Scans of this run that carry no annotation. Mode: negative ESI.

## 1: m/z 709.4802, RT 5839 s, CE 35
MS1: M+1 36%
- Small [up to 15%]: 693.3149; 655.0524; 647.6588; 448.2889; 447.2990; 430.4933; 387.1949
- Large [over 15%]: 280.2655; 279.2579

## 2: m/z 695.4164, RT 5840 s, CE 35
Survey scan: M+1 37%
- Small [up to 15%]: 677.1566; 651.4821; 649.2235; 637.0699; 635.8815; 633.3824; 551.4617; 483.5811; 443.1295
- Large [over 15%]: 631.1204

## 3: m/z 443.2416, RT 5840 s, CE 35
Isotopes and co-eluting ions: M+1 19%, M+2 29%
- Small [up to 15%]: 372.2945; 355.2014
- Large [over 15%]: 427.5180; 425.2651; 407.4152; 389.4622; 387.3957; 371.4419; 353.3653; 334.9921

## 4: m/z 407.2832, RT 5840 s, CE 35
- Small [up to 15%]: 361.1788; 343.4259; 329.3312
- Large [over 15%]: 389.3534

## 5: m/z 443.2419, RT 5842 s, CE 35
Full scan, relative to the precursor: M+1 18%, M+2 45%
- Small [up to 15%]: 397.1399
- Large [over 15%]: 425.3428; 424.1652; 407.3452; 399.2719; 398.3056; 389.1422; 387.4635; 353.3514; 293.0165

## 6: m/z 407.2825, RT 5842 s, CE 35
- Small [up to 15%]: 343.3500; 329.3497
- Large [over 15%]: 389.3711

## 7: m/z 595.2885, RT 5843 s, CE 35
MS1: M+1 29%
- Small [up to 15%]: 593.3497; 542.1296; 536.2629; 513.4593; 501.6749; 316.1371
- Large [over 15%]: 577.4973; 315.1767; 240.9681; 222.9978

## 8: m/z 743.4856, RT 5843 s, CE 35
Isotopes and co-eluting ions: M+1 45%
- Small [up to 15%]: 701.4479; 421.4286; 419.3893; 413.4873
- Large [over 15%]: 727.2991; 681.0444; 599.5662; 509.5054; 508.4423; 507.4491

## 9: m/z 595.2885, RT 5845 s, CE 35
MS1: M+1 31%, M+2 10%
- Small [up to 15%]: 550.6956; 549.4641; 527.4167; 415.4775; 375.2667; 333.3107
- Large [over 15%]: 577.1581; 315.1133; 241.0754; 223.1358

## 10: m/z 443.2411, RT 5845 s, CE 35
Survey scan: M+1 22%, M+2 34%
- Small [up to 15%]: 389.0297; 371.4334; 337.1710; 293.0519
- Large [over 15%]: 425.1792; 407.4300; 397.3246; 387.3450; 353.3802; 335.2270

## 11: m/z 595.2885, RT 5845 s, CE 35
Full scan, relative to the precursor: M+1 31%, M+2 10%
- Small [up to 15%]: 579.0190; 407.8245; 316.1648
- Large [over 15%]: 578.0901; 333.2805; 315.1312; 280.2431; 279.1523; 241.0350; 223.0671

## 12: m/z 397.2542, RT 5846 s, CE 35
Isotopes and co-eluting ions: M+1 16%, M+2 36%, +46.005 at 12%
- Small [up to 15%]: 361.2268; 297.9201
- Large [over 15%]: 379.8849; 379.1648; 353.1361; 343.3810; 339.2621; 337.2559; 325.1536; 279.2698

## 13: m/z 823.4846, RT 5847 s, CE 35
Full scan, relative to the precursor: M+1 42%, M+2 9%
- Small [up to 15%]: 749.8318; 667.6555; 641.5422; 509.3101; 479.3136
- Large [over 15%]: 789.7761; 787.1016; 778.8204; 777.2921; 527.4483

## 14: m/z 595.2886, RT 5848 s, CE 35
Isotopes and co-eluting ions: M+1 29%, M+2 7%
- Small [up to 15%]: 578.1286; 577.5086; 551.4046; 333.2402; 293.3088
- Large [over 15%]: 531.1186; 315.1552; 279.3223; 241.1262; 223.1047

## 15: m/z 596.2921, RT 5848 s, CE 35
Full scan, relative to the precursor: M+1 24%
- Small [up to 15%]: 578.4924; 542.3759; 441.9583; 280.3404
- Large [over 15%]: 577.5575; 316.1113; 315.1617; 278.1345; 241.0361; 223.0089

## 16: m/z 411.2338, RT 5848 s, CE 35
- Small [up to 15%]: 369.0813; 354.9950; 353.2175; 340.9806
- Large [over 15%]: 393.2750; 392.3941; 391.0046; 367.1858; 365.2630; 339.3878

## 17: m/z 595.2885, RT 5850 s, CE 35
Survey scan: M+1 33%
- Small [up to 15%]: 577.6099; 541.3412; 530.8868; 493.4476; 340.3109; 333.0994
- Large [over 15%]: 315.1703; 279.2711; 241.0495; 222.9628

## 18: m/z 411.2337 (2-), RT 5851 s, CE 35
- Small [up to 15%]: 394.9831; 391.3977
- Large [over 15%]: 393.2439; 392.3466; 367.3452; 365.5804; 357.4060; 349.4252; 339.3101; 281.3334

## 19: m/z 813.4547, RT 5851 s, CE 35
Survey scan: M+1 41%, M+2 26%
- Large [over 15%]: 795.7285; 794.9350; 775.6164; 767.4052; 744.8216; 687.2520; 570.7082; 527.0003; 483.3707; 451.3909

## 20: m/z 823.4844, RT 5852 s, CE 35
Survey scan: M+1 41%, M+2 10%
- Large [over 15%]: 806.1721; 805.3320; 804.5674; 786.7244; 779.3561; 777.7915; 776.9990; 761.5642; 698.9702; 276.1378

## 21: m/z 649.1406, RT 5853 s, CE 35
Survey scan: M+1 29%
- Small [up to 15%]: 593.8039; 573.5322; 565.2347; 528.3887; 522.5991; 480.7988; 336.0724
- Large [over 15%]: 631.0806; 605.2104; 594.7145

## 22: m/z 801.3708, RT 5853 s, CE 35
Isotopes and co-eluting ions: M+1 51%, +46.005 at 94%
- Small [up to 15%]: 783.1329; 545.2545; 506.5610; 505.6102; 488.4017; 414.4359; 413.2921
- Large [over 15%]: 669.4871; 563.1778; 269.1075

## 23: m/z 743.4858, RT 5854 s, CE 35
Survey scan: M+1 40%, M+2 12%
- Small [up to 15%]: 713.3525; 701.8674; 699.3256; 281.2680; 279.3285
- Large [over 15%]: 681.1158; 599.5345; 509.3259; 508.4021; 507.3133

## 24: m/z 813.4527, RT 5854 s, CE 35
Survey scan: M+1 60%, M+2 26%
- Large [over 15%]: 797.4783; 796.7815; 795.2852; 777.0659; 664.8708; 655.0856; 555.3873; 507.4465; 253.1515; 249.2108

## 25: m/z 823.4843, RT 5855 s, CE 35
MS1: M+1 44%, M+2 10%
- Large [over 15%]: 806.7813; 805.3370; 788.6401; 786.9494; 777.7352; 774.7691; 750.3434; 478.9610; 411.3920; 381.9524

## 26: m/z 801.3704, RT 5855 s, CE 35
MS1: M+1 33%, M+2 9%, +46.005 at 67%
- Small [up to 15%]: 651.5399; 545.2178; 506.5840; 488.5261; 431.3091; 413.2471; 268.0804
- Large [over 15%]: 669.4056; 563.1986; 269.1331

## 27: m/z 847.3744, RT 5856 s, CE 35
- Small [up to 15%]: 828.7351; 682.4108; 555.6545; 554.6140; 553.5489; 536.5580; 535.4451
- Large [over 15%]: 701.7172; 700.5858; 699.5587

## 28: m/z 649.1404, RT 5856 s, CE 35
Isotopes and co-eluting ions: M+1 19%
- Small [up to 15%]: 630.3940; 606.5859; 603.5049; 602.1458; 595.5380; 475.6620; 447.4959
- Large [over 15%]: 612.9838; 605.2563; 581.1509

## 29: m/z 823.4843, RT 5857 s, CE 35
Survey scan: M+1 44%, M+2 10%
- Large [over 15%]: 807.6520; 793.7659; 788.6457; 779.3072; 751.0679; 710.6013; 656.7469; 634.1406; 511.6636; 458.1409

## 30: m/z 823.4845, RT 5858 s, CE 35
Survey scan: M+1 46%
- Large [over 15%]: 806.6340; 805.7127; 804.6988; 792.7798; 788.9496; 787.8343; 786.4071; 709.9807; 648.2389; 413.2895

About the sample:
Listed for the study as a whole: Petroselinum crispum, blank sample
Acquired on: LTQ-FT (Thermo Fisher Scientific)
Sample: treatment: cultivation shelf grown; organism: Petroselinum crispum; tissue: shoot; cultivar: Paramount
Study: LC-MS analysis of parsley
